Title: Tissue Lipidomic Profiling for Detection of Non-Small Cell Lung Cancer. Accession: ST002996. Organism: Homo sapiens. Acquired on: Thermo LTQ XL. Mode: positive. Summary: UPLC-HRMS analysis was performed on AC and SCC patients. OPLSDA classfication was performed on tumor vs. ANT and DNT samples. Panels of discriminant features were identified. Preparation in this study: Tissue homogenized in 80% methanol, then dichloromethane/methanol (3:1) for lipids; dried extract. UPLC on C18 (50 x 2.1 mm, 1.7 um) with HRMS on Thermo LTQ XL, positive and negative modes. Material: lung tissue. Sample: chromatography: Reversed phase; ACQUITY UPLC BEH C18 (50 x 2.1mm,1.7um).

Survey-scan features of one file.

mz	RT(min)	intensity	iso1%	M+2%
326.375	1.23	1.6e8	25	-
280.261	1.23	1.4e8	19	2
358.364	1.23	6.7e7	24	-
526.309	1.23	2.1e7	23	-
402.390	1.23	2.1e7	35	-
263.234	1.23	1.9e7	-	-
583.319	1.23	1.7e7	-	-
601.329	1.23	1.6e7	-	-
245.224	1.23	5.9e6	-	-
341.302	1.23	5.5e6	-	-
438.294	1.27	4.1e7	28	-
482.356	1.27	2.4e7	39	-
559.515	1.27	1.1e7	41	-
510.351	1.27	5.8e6	-	-
508.372	1.30	1.5e7	-	-
428.370	1.33	9.9e7	33	5
464.310	1.33	1.5e7	23	-
440.310	1.33	5.0e6	-	-
408.289	1.34	4.0e7	-	-
454.385	1.34	1.9e7	30	-
354.333	1.38	8.6e6	-	-
376.315	1.44	5.0e6	-	-
530.401	1.44	4.9e6	-	-
256.261	1.45	1.0e8	19	-
372.343	1.45	7.8e6	-	-
297.287	1.45	5.8e6	-	-
326.302	1.45	5.4e6	-	-
524.365	1.49	3.3e8	29	5
1047.722	1.49	1.5e7	45	-
561.529	1.49	5.7e6	-	-
537.529	1.52	5.6e6	-	-
496.416	1.52	5.0e6	-	-
550.381	1.54	4.7e6	-	-
282.276	1.56	9.1e8	19	2
247.239	1.56	6.8e6	-	-
304.258	1.56	6.6e6	-	-
563.544	1.60	1.3e8	42	9
482.319	1.60	9.0e7	25	6
265.250	1.60	2.0e7	19	-
344.258	1.60	8.0e6	-	-
408.364	1.60	5.4e6	-	-
308.292	1.66	5.1e6	-	-
510.389	1.74	1.5e7	-	-
466.326	1.79	5.4e7	24	-
334.308	1.83	7.9e6	-	-
456.402	1.90	1.1e7	-	-
409.328	1.94	4.5e6	-	-
592.416	1.97	5.1e6	-	-
426.464	1.97	4.4e6	-	-
558.433	2.00	1.0e8	46	12
813.567	2.02	7.4e6	-	-
791.554	2.04	8.0e6	91	-
769.540	2.06	6.4e6	107	-
567.578	2.08	9.9e6	-	-
747.527	2.08	5.2e6	-	-
284.293	2.10	1.1e8	21	-
748.028	2.10	8.6e6	49	-
593.594	2.13	1.6e7	52	-
552.398	2.13	9.5e6	-	-
310.308	2.15	2.2e8	23	3
619.609	2.15	3.0e7	47	9
703.500	2.15	5.8e6	-	-
293.282	2.15	4.4e6	-	-
725.513	2.17	6.7e6	77	-
790.551	2.17	4.4e6	-	-
716.395	2.19	1.1e7	54	-
659.977	2.19	4.5e6	-	-
336.324	2.27	3.8e7	28	-
681.489	2.27	7.0e6	-	-
645.624	2.27	6.4e6	-	-
637.463	2.27	5.2e6	76	-
659.476	2.29	6.1e6	-	-
391.282	2.31	1.6e7	25	-
456.438	2.33	4.1e7	25	-
593.439	2.33	4.8e6	-	-
368.424	2.44	5.5e6	-	-
527.401	2.48	4.4e6	-	-
431.177	2.60	4.2e7	27	-
473.317	2.64	6.9e6	-	-
510.450	2.72	8.0e6	-	-
586.466	2.90	4.5e6	-	-
934.635	2.97	4.8e7	60	22
939.590	2.97	4.7e6	-	-
312.324	3.05	1.4e7	32	-
649.655	3.05	6.0e6	-	-
360.320	3.07	1.3e7	-	-
321.312	3.07	1.2e7	-	-
361.324	3.07	5.2e6	-	-
338.339	3.09	5.3e8	24	4
675.670	3.09	9.7e7	54	12
102.091	3.17	5.7e6	-	-
398.342	3.30	5.3e6	-	-
407.330	3.30	4.7e6	-	-
484.470	3.34	5.0e7	32	-
642.433	3.36	2.2e7	47	-
625.406	3.36	5.4e6	-	-
406.327	3.38	1.4e7	-	-
560.501	3.38	8.6e6	-	-
647.508	3.42	6.5e6	-	-
670.464	3.42	5.9e6	-	-
